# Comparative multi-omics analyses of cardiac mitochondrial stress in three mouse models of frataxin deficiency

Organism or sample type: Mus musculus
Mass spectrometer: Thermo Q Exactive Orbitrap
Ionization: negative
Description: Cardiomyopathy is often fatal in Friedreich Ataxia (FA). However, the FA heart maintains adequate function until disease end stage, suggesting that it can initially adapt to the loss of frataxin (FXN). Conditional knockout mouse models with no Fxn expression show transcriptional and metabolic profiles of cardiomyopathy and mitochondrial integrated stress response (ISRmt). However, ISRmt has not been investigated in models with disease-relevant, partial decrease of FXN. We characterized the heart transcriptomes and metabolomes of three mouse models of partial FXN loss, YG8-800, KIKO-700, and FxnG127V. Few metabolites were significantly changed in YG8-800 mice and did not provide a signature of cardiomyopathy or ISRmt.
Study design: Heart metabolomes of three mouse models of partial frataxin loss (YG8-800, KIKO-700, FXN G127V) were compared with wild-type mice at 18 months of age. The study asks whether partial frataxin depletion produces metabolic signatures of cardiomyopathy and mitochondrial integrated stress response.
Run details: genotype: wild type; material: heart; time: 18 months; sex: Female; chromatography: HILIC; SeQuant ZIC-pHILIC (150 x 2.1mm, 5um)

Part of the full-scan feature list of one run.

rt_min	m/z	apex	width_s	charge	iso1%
11.50	293.099	2.1e5	12	-	-
11.52	147.049	7.9e6	8	1	1
11.52	102.056	3.2e6	12	1	4
11.52	146.040	1.1e6	12	-	-
11.52	315.081	8.9e5	12	1	13
11.52	146.050	8.8e5	13	-	-
11.52	101.024	5.4e5	185	-	-
11.52	146.091	3.8e5	10	-	-
11.52	146.000	3.0e5	8	-	-
11.54	121.030	1.2e6	11	-	-
11.54	308.098	9.0e5	10	1	12
11.54	146.053	6.2e5	8	-	-
11.54	245.971	4.7e5	16	-	-
11.54	146.055	3.3e5	11	-	-
11.54	183.970	3.1e5	16	-	-
11.56	128.035	1.3e7	33	1	6
11.56	286.060	1.3e7	12	1	8
11.56	166.018	7.7e5	12	1	6
11.56	155.001	2.4e5	34	-	-
11.56	455.095	1.9e5	10	-	-
11.58	89.024	7.3e6	14	-	-
11.60	272.054	3.9e5	12	-	-
11.60	766.106	3.6e5	16	1	24
11.62	382.550	1.6e6	16	2	27
11.62	160.061	2.1e5	12	-	-
11.64	301.065	3.0e5	6	-	-
11.64	229.083	2.4e5	17	1	13
11.66	110.025	4.6e5	81	-	-
11.66	294.083	2.5e5	10	1	11
11.68	165.019	3.3e6	16	1	8
11.68	101.024	6.3e5	59	-	-
11.68	122.025	4.1e5	139	-	-
11.68	132.024	3.9e5	10	-	-
11.70	547.121	3.9e5	13	1	18
11.72	89.024	6.4e6	5	-	-
11.72	121.029	1.6e6	46	-	-
11.72	88.040	1.2e6	34	-	-
11.72	253.050	3.2e5	15	1	9
11.72	620.136	2.3e5	10	1	22
11.72	267.072	1.9e5	15	-	-
11.74	132.030	5.8e7	16	1	0
11.74	114.019	6.6e5	56	1	5
11.74	135.971	3.0e5	82	-	-
11.74	143.976	2.5e5	15	1	9
11.76	133.033	2.7e6	16	1	2
11.76	115.004	7.3e5	17	-	-
11.76	111.020	3.5e5	380	-	-
11.76	115.921	2.2e5	16	-	-
11.79	75.009	1.0e6	87	-	-
11.79	287.049	1.0e6	12	-	-
11.79	132.035	4.4e5	16	-	-
11.81	109.004	2.6e6	77	-	-
11.81	231.955	3.7e5	15	-	-
11.81	231.062	2.0e5	14	-	-
11.83	151.015	1.1e6	91	1	9
11.85	247.049	2.1e5	15	-	-
11.87	88.004	1.3e6	46	-	-
11.87	188.056	2.6e5	12	-	-
11.89	145.050	3.0e5	20	-	-
11.89	134.894	2.7e5	22	-	-
11.91	215.033	2.9e5	9	-	-
11.91	161.045	2.6e5	14	-	-
11.91	204.051	2.3e5	9	-	-
11.91	382.100	2.1e5	9	-	-
11.91	194.906	2.0e5	14	-	-
11.93	179.056	2.0e6	16	1	7
11.93	304.044	8.3e5	6	-	-
11.93	221.024	2.2e5	93	-	-
11.93	116.928	2.1e5	22	-	-
11.93	200.056	2.1e5	7	-	-
11.95	239.077	3.0e6	16	1	9
11.95	225.061	7.1e5	17	1	8
11.97	78.959	2.7e5	5	-	-
11.99	270.931	2.0e6	17	-	-
11.99	363.033	1.0e6	27	-	-
11.99	402.986	2.3e5	15	1	11
12.01	175.024	4.3e5	16	1	9
12.01	365.002	2.7e5	15	-	-
12.03	271.931	2.1e5	17	-	-
12.03	347.038	2.0e5	11	-	-
12.05	343.020	1.9e7	12	1	7
12.05	515.033	1.3e6	11	1	11
12.05	88.040	6.3e5	36	-	-
12.05	78.959	4.9e5	14	-	-
12.07	171.006	4.1e7	14	1	3
12.07	140.012	3.3e6	15	-	-
12.07	401.025	6.8e5	14	1	10
12.07	312.025	3.8e5	12	1	7
12.07	537.015	2.5e5	14	1	11
12.07	253.009	2.0e5	19	-	-
12.10	229.012	1.2e6	15	1	6
12.14	119.035	2.2e6	86	-	-
12.14	134.047	2.1e6	27	-	-
12.14	88.004	1.2e6	30	-	-
12.16	558.064	7.0e5	14	1	16
12.18	448.113	3.6e5	15	1	17
12.20	174.040	6.2e6	14	1	7
12.20	495.042	5.0e5	11	1	14
12.22	381.044	5.2e5	27	-	-
12.22	382.041	2.8e5	7	-	-
12.24	156.030	2.1e5	388	-	-
12.28	210.028	3.8e6	11	1	4
12.28	149.994	3.5e6	77	-	-
12.28	323.028	1.4e6	14	1	12
12.28	78.959	4.4e5	10	-	-
12.28	192.018	3.4e5	12	1	9
12.30	303.032	2.4e5	15	1	7
12.30	155.002	2.3e5	173	-	-
12.32	255.075	6.0e5	15	1	7
12.32	637.057	2.7e5	9	1	17
12.34	426.022	7.4e6	15	1	11
12.36	191.020	2.1e6	19	1	6
12.36	129.019	1.6e6	32	-	-
12.36	209.030	6.5e5	17	-	-
12.36	316.034	4.4e5	16	1	10
12.39	243.027	1.3e6	14	1	7
12.39	87.009	6.9e5	59	-	-
12.39	239.034	6.3e5	15	1	6
12.39	401.057	2.2e5	14	1	14
12.43	302.533	3.3e5	12	-	-
12.45	606.074	2.3e6	14	1	20
12.45	333.059	2.9e5	11	1	11
12.49	96.969	6.1e6	4	-	-
12.49	224.023	1.8e6	7	1	6
12.49	121.029	1.1e6	10	-	-
12.49	445.052	7.2e5	12	1	13
12.51	347.039	3.3e6	12	1	11
12.51	298.023	7.0e5	19	1	10
12.51	341.004	2.5e5	7	-	-
12.51	288.996	2.4e5	7	-	-
12.51	322.000	2.0e5	6	-	-
12.53	89.024	6.0e6	16	-	-
12.53	78.959	1.4e6	4	-	-
12.53	268.983	4.7e5	12	-	-
12.53	122.025	4.1e5	58	-	-
12.53	523.998	3.3e5	12	1	15
12.55	117.023	4.4e5	16	-	-
12.55	117.025	2.3e5	13	-	-
12.57	78.959	2.8e6	4	-	-
12.57	445.016	1.2e6	10	1	10
12.57	194.954	2.1e5	15	-	-
12.57	326.988	2.0e5	16	-	-
12.59	117.019	9.3e7	15	1	0
12.59	118.022	4.2e6	15	1	1
12.59	147.030	2.6e6	36	1	6
12.59	73.029	2.3e6	16	1	4
12.59	214.996	1.5e6	12	1	6
12.59	99.009	1.3e6	9	-	-
12.61	96.969	4.8e7	9	1	0
12.61	176.936	1.7e7	7	1	0
12.61	112.051	1.6e6	5	-	-
12.61	174.947	2.5e5	20	-	-
12.61	134.943	2.4e5	17	-	-
12.61	158.925	2.3e5	13	-	-
12.63	194.946	4.7e7	15	1	0
12.63	292.923	1.2e7	17	1	0
12.63	390.900	1.6e6	19	-	-
12.63	512.822	7.9e5	20	1	5
12.63	132.946	7.3e5	16	-	-
12.63	414.845	6.2e5	19	-	-
12.63	488.877	4.6e5	19	-	-
12.63	117.054	2.8e5	5	-	-
12.63	586.853	2.7e5	16	-	-
12.63	178.972	2.5e5	43	-	-
12.63	322.044	2.0e5	15	-	-
12.63	156.990	1.9e5	17	-	-
12.65	89.024	6.1e6	11	-	-
12.65	101.024	6.1e5	9	1	9
12.67	75.009	9.7e5	39	-	-
12.67	87.009	5.7e5	10	-	-
12.67	216.928	3.0e5	41	-	-
12.69	96.973	3.0e5	11	-	-
12.69	116.986	2.0e5	11	-	-
12.73	88.040	5.5e5	237	-	-
12.75	88.004	1.2e6	22	-	-
12.80	412.882	6.0e5	35	-	-
12.80	116.035	5.8e5	289	-	-
12.82	121.029	1.2e6	165	-	-
12.84	134.047	2.2e6	299	-	-
12.84	259.022	1.5e6	20	1	7
12.84	356.999	8.7e5	19	1	8
12.84	314.905	4.9e5	41	-	-
12.86	196.895	1.9e6	22	-	-
12.86	122.025	4.3e5	27	-	-
12.88	89.024	5.6e6	15	-	-
12.92	110.025	5.0e5	36	-	-
12.92	135.971	2.5e5	27	-	-
12.94	197.895	2.1e5	22	-	-
12.99	103.004	3.5e5	15	-	-
13.03	145.014	3.5e5	13	1	6
13.05	101.024	6.4e5	27	-	-
13.13	115.004	3.1e6	6	-	-
13.16	151.015	8.9e5	6	-	-
13.16	101.024	6.2e5	5	-	-
13.16	110.025	4.5e5	5	-	-
13.16	133.008	4.1e5	6	-	-
13.18	252.973	2.0e5	18	-	-
13.22	230.991	3.9e5	16	-	-
13.24	133.014	8.2e7	18	1	0
13.24	115.004	4.7e6	6	1	5
